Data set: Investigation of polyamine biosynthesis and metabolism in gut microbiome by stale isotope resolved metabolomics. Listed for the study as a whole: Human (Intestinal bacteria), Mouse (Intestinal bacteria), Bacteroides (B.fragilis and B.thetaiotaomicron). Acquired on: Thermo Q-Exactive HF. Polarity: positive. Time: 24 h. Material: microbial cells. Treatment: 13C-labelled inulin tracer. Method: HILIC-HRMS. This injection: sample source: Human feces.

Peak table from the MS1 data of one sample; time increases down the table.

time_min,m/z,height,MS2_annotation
14.88,74.0607,3.7e6,
14.89,80.0500,2.9e6,
14.91,84.0813,1.7e7,
14.97,102.1280,1.7e7,
14.97,84.0813,1.6e7,
14.98,147.1127,1.1e8,
15.00,130.0862,3.2e7,C6H12NO2+
15.00,102.1281,9.7e6,
15.02,102.1280,1.5e7,
15.06,84.0814,9.6e6,
15.07,128.0706,1.1e7,C6H10NO2+
15.07,102.1281,2.0e7,
15.07,84.0813,1.9e7,
15.07,74.0607,3.8e6,
15.10,84.0813,9.3e6,
15.19,84.0814,6.0e6,
15.26,102.1281,2.0e7,
15.26,74.0607,3.4e6,
15.27,84.0813,6.5e6,
15.33,102.1281,1.9e7,
15.41,102.1281,1.7e7,
15.43,130.0975,3.9e6,
15.44,74.0971,2.8e6,
15.44,102.1281,2.5e7,
15.45,130.0975,5.4e6,
15.57,102.1280,3.8e7,
15.57,130.0975,1.4e7,
15.57,112.0871,4.1e6,C5H10N3+
15.57,74.0971,3.9e6,
15.57,70.0658,3.2e6,
15.57,129.1135,3.1e6,
15.59,175.1188,7.6e7,
15.59,74.0607,3.1e6,
15.70,127.0978,1.1e7,C5H11N4+
15.70,112.0871,3.0e6,C5H10N3+
15.72,74.0607,2.8e6,
15.73,102.1280,1.4e7,
15.77,127.0979,6.3e6,C5H11N4+
15.78,102.1281,1.8e7,
15.83,102.1281,2.2e7,
15.83,127.0979,5.3e6,C5H11N4+
15.86,130.0975,5.1e6,C5H12N3O+
15.90,130.0975,4.7e6,C5H12N3O+
15.90,74.0607,3.6e6,
15.90,80.0501,2.8e6,
15.97,102.1281,1.6e7,
16.04,102.1280,1.6e7,
16.09,102.1281,2.1e7,
16.17,102.1280,1.8e7,
16.31,74.0607,2.8e6,
16.34,102.1281,1.7e7,
16.47,102.1281,1.6e7,
16.53,102.1281,1.5e7,
16.59,102.1281,1.4e7,
16.69,102.1281,1.6e7,
16.78,102.1281,1.7e7,
16.89,102.1281,2.1e7,
16.95,102.1281,1.4e7,
17.10,102.1281,1.7e7,
17.20,102.1280,2.1e7,
17.24,102.1281,1.5e7,
17.39,102.1281,1.5e7,
17.46,102.1281,1.5e7,
17.56,102.1281,1.6e7,
17.72,102.1281,1.4e7,
17.77,102.1281,1.6e7,
17.83,102.1281,1.6e7,
17.92,102.1281,1.7e7,
17.99,102.1281,1.9e7,
18.15,102.1281,1.6e7,
18.23,102.1281,1.5e7,
18.25,102.1281,1.7e7,
18.41,102.1281,1.6e7,
18.53,102.1281,1.9e7,
18.60,102.1281,1.8e7,
18.67,102.1281,1.5e7,
18.81,102.1281,1.8e7,
18.86,102.1281,1.6e7,
18.98,102.1281,2.1e7,
19.19,102.1281,1.8e7,
19.31,102.1281,2.1e7,
19.44,102.1281,1.9e7,
19.52,102.1281,1.9e7,
19.64,168.9459,5.7e6,
19.65,62.9826,3.3e6,
19.69,168.9459,6.2e6,
19.70,62.9825,3.2e6,
19.72,102.1281,9.0e6,
19.76,102.1281,5.7e6,
19.80,62.9825,5.5e6,
19.81,102.1281,1.1e7,
19.82,62.9825,6.8e6,
19.83,64.0166,4.0e6,
19.84,62.9825,1.0e7,
19.85,102.1281,6.1e6,
19.87,62.9826,5.2e6,
19.88,102.1281,7.0e6,
19.89,62.9825,6.9e6,
19.95,102.1280,1.5e7,
19.95,62.9825,9.4e6,
19.96,64.0166,3.9e6,
19.99,62.9826,9.1e6,
20.06,128.9535,8.8e7,
20.06,234.9175,1.8e7,
20.06,168.9459,1.6e7,
20.06,274.9100,1.1e7,
20.06,318.8998,5.3e6,
20.06,340.8816,4.6e6,
20.06,296.9179,3.6e6,
20.14,62.9825,3.9e6,
20.15,102.1280,1.3e7,
20.15,62.9825,4.9e6,
20.25,102.1281,1.6e7,
20.32,144.9274,3.4e6,
20.36,102.1281,2.3e7,
20.41,102.1281,1.7e7,
20.45,160.9013,2.9e6,
20.46,102.1281,1.6e7,
20.51,102.1281,2.0e7,
20.51,94.9300,6.5e6,
20.52,94.9301,4.6e6,
20.53,176.8752,6.7e6,
20.60,94.9300,5.8e6,
20.62,102.1281,1.7e7,
20.63,94.9300,4.1e6,
20.65,94.9300,4.7e6,
20.67,102.1280,1.7e7,
20.74,74.0971,3.0e6,
20.77,102.1280,2.3e7,
20.80,102.1281,2.0e7,
20.83,158.1651,3.5e6,C8H20N3+
20.83,149.0232,2.9e6,
20.95,102.1280,2.3e7,
20.97,74.0971,2.8e6,
20.99,212.0949,3.4e6,
21.00,102.1281,2.6e7,
